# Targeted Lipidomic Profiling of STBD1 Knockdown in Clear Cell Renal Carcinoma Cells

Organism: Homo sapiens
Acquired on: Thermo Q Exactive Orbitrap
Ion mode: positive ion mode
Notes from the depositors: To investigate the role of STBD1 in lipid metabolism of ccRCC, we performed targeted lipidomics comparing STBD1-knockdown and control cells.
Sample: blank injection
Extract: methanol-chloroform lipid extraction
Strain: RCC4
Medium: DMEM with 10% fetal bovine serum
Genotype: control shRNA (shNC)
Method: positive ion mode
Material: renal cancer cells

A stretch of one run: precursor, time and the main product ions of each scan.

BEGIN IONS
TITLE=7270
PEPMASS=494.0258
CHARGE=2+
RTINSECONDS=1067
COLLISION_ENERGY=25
282.2867 15
282.3152 100
327.3736 23
331.8499 20
472.5049 66
473.0014 16
494.0233 25
565.6397 13
660.6748 22
705.7355 66
END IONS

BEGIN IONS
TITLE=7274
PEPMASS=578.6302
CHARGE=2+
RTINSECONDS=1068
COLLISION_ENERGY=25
81.1719 4
97.4795 15
97.4863 7
104.2559 4
175.1838 3
400.3315 4
452.8354 4
578.6297 100
1017.9938 4
1029.1445 4
END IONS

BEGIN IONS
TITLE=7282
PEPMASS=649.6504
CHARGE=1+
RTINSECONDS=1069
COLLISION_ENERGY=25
77.2494 13
85.1020 100
97.4787 23
97.4853 27
108.6381 13
126.6779 12
170.4105 12
201.5312 12
472.0601 12
649.6539 66
END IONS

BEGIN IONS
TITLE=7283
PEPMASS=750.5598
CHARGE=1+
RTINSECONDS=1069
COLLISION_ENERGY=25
84.0248 3
88.1127 100
240.0458 3
407.1576 3
676.6937 3
679.4024 3
END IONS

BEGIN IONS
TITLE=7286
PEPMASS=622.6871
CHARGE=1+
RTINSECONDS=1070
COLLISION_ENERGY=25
165.9675 4
296.3317 100
324.0582 4
380.9061 5
492.5457 7
506.5654 5
520.5833 4
534.5975 20
610.2830 5
622.6891 24
END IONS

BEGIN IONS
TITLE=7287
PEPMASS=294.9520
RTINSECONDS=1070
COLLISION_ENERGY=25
109.1008 27
226.8314 21
249.2215 24
277.2164 35
280.2689 18
294.9534 100
END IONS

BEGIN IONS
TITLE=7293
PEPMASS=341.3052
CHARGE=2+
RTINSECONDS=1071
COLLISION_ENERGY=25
81.0705 55
89.3095 32
95.0862 85
97.4818 63
197.5157 33
215.1638 34
224.0313 39
299.2598 96
341.3055 100
649.2844 48
END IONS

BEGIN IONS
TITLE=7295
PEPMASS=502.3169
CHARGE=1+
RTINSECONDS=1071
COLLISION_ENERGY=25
79.3702 8
88.1127 100
97.4791 24
97.4860 17
122.1265 8
142.4747 7
363.2188 9
END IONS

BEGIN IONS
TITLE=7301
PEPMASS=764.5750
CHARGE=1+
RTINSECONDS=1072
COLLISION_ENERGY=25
102.1283 100
517.5898 1
664.3234 1
END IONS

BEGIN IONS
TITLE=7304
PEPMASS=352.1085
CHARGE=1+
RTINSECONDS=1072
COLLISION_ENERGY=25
82.2161 3
97.4807 7
102.1283 100
147.1352 3
END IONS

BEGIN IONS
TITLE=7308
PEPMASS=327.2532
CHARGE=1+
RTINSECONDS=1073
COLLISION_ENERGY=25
81.0704 46
89.0602 72
95.0859 37
109.1015 34
127.1122 73
133.0861 43
175.1138 19
220.1572 21
271.2265 26
327.2523 100
END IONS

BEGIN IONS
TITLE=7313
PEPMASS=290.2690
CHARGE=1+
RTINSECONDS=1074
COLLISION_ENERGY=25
122.0809 6
144.0322 3
242.2472 17
290.2678 100
END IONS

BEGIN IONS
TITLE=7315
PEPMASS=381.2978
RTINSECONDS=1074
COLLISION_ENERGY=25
97.4846 51
114.3881 16
309.4024 17
381.2960 100
END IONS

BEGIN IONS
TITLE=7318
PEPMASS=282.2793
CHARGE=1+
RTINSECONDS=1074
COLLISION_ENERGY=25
80.9486 18
81.0707 10
95.0859 13
97.1020 15
100.0761 9
109.1013 9
160.1200 8
230.9220 9
265.2528 13
282.2790 100
END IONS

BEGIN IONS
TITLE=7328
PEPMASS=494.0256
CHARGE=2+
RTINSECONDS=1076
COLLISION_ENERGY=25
141.1022 20
282.3158 100
327.3744 26
353.3725 19
472.5026 75
473.0045 18
485.5114 26
494.0185 18
705.7276 49
706.7356 15
END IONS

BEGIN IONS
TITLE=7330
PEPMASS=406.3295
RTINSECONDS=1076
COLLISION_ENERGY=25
95.0076 17
158.0736 20
190.9300 17
221.2493 18
241.2429 17
360.3234 79
382.9324 16
406.3279 100
END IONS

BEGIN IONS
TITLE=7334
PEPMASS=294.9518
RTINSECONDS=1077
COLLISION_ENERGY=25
88.0543 21
117.9317 22
133.1028 23
137.0597 22
272.9141 21
277.2166 49
294.9537 100
END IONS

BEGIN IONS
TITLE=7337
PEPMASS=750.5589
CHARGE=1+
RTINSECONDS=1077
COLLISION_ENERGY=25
76.6418 3
88.1127 100
88.6472 2
97.4819 16
109.9001 3
571.1121 3
END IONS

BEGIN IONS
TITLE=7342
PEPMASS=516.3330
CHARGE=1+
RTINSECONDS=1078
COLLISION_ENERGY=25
90.9769 22
102.1281 100
154.1367 17
167.0231 15
260.8930 14
END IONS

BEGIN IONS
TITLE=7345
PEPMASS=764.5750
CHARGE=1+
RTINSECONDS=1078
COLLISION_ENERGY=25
102.1283 100
END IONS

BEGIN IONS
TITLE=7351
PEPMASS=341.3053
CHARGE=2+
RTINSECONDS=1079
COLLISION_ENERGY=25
95.0863 65
97.1014 30
97.4814 100
101.4509 26
123.1173 28
184.7549 29
299.2574 55
334.6162 28
341.3053 79
540.3959 31
END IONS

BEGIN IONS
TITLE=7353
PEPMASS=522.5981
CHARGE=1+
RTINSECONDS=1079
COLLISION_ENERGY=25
82.5120 3
97.4803 3
129.6062 2
180.0710 2
196.7524 2
522.5976 100
END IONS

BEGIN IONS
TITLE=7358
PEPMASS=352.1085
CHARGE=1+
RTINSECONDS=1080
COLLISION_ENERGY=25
102.1283 100
111.1082 3
129.1580 3
END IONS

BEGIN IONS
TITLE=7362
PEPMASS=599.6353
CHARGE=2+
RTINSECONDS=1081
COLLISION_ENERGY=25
79.1958 2
97.4810 4
164.9620 2
229.5934 2
338.8398 4
498.3293 2
522.5977 4
548.6160 2
599.6355 100
817.4703 2
END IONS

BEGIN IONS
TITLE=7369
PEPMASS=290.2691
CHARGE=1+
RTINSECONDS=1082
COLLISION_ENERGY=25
100.0997 3
124.9535 3
242.2470 8
290.2677 100
END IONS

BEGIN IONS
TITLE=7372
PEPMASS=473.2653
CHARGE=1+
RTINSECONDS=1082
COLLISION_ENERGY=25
79.9271 87
137.1619 95
205.2383 92
444.0733 100
END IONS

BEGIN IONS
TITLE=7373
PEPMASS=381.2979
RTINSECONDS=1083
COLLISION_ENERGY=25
86.9927 31
227.0286 26
330.2747 24
381.2999 100
END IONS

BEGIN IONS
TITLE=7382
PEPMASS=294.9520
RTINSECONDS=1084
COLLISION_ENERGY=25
97.4837 71
208.6736 28
277.2152 32
294.9521 100
END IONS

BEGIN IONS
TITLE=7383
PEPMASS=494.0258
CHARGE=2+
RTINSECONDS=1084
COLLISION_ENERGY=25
97.4814 20
282.3168 100
327.3733 23
353.3742 24
457.7383 17
472.5043 66
473.0087 35
660.6783 29
661.6831 19
705.7362 46
END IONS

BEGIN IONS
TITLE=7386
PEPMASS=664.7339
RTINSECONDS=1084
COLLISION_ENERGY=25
296.3314 12
440.2076 19
495.2652 38
496.2697 78
510.5615 100
520.5795 17
551.3259 22
552.3340 59
579.3141 18
608.3965 38
END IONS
